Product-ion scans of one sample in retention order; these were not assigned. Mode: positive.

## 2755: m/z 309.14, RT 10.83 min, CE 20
309.14 27
292.13 7
291.13 52
274.12 9
273.11 100
256.09 12
238.08 14
225.09 31
208.07 39
192.07 7
147.08 12
142.06 13
130.06 82
114.06 8
97.03 44
85.03 7
84.05 17
81.04 11

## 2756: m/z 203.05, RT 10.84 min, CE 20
101.01 45
85.03 41
84.05 100

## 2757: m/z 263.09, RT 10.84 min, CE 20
203.06 100

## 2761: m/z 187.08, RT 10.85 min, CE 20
84.05 100

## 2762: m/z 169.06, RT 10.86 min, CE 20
124.09 100

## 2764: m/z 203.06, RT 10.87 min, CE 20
187.08 26
119.02 18
102.06 21
85.03 28
84.05 100
76.04 28

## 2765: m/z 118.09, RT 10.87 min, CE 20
118.09 100
72.08 41
70.07 31

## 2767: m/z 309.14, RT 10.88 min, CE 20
309.14 34
291.13 53
274.12 14
273.12 100
256.09 9
225.09 50
208.07 38
192.07 11
162.06 9
147.08 12
142.05 15
130.05 97
126.06 8
114.06 10
97.03 50
85.03 10
84.05 26
81.04 14

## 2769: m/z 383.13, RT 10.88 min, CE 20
203.06 100

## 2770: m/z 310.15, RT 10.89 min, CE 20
292.13 10
291.13 62
274.12 22
273.11 100
256.09 12
238.08 11
225.09 54
209.10 10
208.07 35
192.07 12
147.08 16
142.05 15
130.06 92
97.03 62
85.03 9
84.05 17
81.04 14
69.04 9

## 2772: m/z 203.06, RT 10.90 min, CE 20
187.08 18
119.02 21
102.06 18
85.03 25
84.05 100
76.04 26

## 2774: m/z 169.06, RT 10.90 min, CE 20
124.09 100

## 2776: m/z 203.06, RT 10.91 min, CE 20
187.08 20
119.02 24
102.06 20
85.03 29
84.05 100
76.04 30

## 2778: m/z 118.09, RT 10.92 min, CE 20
118.09 100

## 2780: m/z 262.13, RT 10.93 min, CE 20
119.02 100

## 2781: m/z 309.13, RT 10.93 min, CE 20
309.14 36
292.13 9
291.12 57
274.12 11
273.11 100
256.09 11
238.08 8
225.09 40
208.07 33
192.07 10
162.06 8
147.08 13
142.06 10
130.06 72
126.06 8
97.03 51
84.05 16
81.04 11

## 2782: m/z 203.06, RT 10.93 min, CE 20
137.04 26
119.02 32
102.06 26
101.01 35
85.03 29
84.05 100

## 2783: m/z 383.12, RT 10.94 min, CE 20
204.06 8
203.06 100

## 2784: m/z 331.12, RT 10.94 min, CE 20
331.12 100

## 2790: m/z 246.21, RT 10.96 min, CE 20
246.21 100

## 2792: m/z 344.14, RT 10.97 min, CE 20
326.13 100

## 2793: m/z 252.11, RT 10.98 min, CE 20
234.10 100
216.09 65
188.10 39
102.06 50
90.06 52

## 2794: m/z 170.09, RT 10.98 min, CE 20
124.09 100

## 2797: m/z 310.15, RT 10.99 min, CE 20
291.13 54
274.12 13
273.12 100
256.09 12
238.08 10
237.09 8
225.09 40
208.07 30
192.07 9
162.06 8
147.08 13
142.05 9
130.06 86
114.06 8
97.03 60
84.05 19
81.04 17
69.04 8

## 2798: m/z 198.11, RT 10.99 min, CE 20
98.98 100

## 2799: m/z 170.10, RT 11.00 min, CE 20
124.09 100

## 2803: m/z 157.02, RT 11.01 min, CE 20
98.98 100

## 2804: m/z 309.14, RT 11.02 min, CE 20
309.14 36
292.13 6
291.12 61
274.12 11
273.11 100
238.08 11
225.09 32
208.07 30
192.07 13
147.08 10
142.06 15
130.05 85
126.06 7
114.06 7
101.07 7
97.03 51
84.05 18
81.04 14

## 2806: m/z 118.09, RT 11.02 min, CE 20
118.09 100

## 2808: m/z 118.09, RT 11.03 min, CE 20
118.09 100

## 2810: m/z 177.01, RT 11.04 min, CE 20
118.09 100

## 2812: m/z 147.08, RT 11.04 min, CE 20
130.06 32
84.05 100

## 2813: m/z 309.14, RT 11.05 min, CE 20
309.14 46
292.13 10
291.13 60
274.12 15
273.11 100
256.09 14
238.08 14
225.09 46
208.07 41
192.07 13
147.08 15
142.06 16
130.06 97
114.06 14
97.03 63
85.03 9
84.05 17
81.04 13

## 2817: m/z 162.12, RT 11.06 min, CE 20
162.12 100

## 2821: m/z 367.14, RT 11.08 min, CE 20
367.15 95
349.15 100
309.14 86

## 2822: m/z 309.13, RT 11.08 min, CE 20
309.14 36
291.12 64
274.12 14
273.11 93
256.09 9
238.08 12
225.09 33
209.10 10
208.07 44
192.07 12
147.08 11
142.06 15
130.05 100
114.06 14
97.03 58
84.05 22
81.04 13
69.04 9

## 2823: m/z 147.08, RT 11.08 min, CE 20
84.05 100

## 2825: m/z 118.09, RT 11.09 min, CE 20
118.09 100

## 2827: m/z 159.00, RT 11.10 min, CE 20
116.99 52
98.98 100

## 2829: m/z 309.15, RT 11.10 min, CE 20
309.14 26
292.13 12
291.13 61
274.12 8
273.11 100
256.09 10
238.08 13
225.09 39
208.07 29
192.07 16
164.08 8
162.06 9
147.08 23
142.05 13
130.05 79
97.03 51
84.05 19
81.04 14

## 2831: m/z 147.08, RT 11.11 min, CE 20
130.06 19
84.05 100

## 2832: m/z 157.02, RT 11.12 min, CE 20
116.99 29
98.98 100

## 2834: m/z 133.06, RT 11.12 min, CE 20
74.03 100

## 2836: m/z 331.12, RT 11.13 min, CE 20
331.12 100

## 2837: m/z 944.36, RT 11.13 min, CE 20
944.37 100

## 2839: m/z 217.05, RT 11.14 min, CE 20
116.99 24
98.98 100

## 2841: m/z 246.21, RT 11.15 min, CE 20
246.21 100

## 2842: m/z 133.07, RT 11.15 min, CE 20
76.04 100
74.03 85

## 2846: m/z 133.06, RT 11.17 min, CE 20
76.04 100
74.03 71

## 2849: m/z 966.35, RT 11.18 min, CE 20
966.35 100

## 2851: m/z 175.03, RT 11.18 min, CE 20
118.09 100

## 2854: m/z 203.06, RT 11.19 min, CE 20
119.02 86
101.01 66
85.03 100

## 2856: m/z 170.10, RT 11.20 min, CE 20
124.09 100
83.06 21

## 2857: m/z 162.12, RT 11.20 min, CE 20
162.12 100

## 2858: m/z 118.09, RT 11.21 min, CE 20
118.09 100

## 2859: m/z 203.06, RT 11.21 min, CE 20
119.02 100
85.03 55

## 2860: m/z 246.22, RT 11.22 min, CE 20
246.21 100
88.08 24
70.07 27

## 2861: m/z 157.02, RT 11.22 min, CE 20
98.98 100

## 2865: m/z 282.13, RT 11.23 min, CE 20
262.13 100
244.12 42
216.13 45
72.08 49

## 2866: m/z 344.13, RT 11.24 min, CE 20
326.13 100

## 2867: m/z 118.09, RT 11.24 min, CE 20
118.09 100
72.08 31

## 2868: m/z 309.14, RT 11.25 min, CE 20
309.14 38
291.12 63
273.12 100
256.09 12
238.07 14
225.09 40
208.07 37
147.08 15
130.05 72
97.03 58
84.05 21

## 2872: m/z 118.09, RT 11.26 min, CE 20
118.09 100

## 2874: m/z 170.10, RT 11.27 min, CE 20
124.09 100
96.07 22
83.06 23

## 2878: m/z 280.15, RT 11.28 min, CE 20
262.14 100
246.10 36
244.12 34
216.13 64
118.09 34
98.98 58

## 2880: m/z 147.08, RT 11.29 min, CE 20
84.05 100

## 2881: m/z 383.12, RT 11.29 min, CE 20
203.06 100

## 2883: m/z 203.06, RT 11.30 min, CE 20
119.02 82
101.01 100

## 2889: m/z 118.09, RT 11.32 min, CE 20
118.09 100

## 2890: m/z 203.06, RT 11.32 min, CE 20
101.01 93
85.03 100

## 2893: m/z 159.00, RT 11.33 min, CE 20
98.98 100

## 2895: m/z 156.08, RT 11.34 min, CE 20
110.08 100
98.98 93

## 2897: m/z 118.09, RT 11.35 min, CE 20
118.09 100

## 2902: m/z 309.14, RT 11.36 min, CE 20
309.14 31
291.12 61
273.11 83
225.09 41
208.07 32
192.07 16
142.05 19
130.06 100
114.06 19
97.03 70
84.05 28

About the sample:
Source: Homo sapiens
Mass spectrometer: Bruker Impact II QqTOF
Clinical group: compensated NAFLD-related cirrhosis
Method: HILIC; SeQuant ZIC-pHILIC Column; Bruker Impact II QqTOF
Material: serum
This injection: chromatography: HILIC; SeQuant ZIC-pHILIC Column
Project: Cirrhosis-related metabolomics study
Accession: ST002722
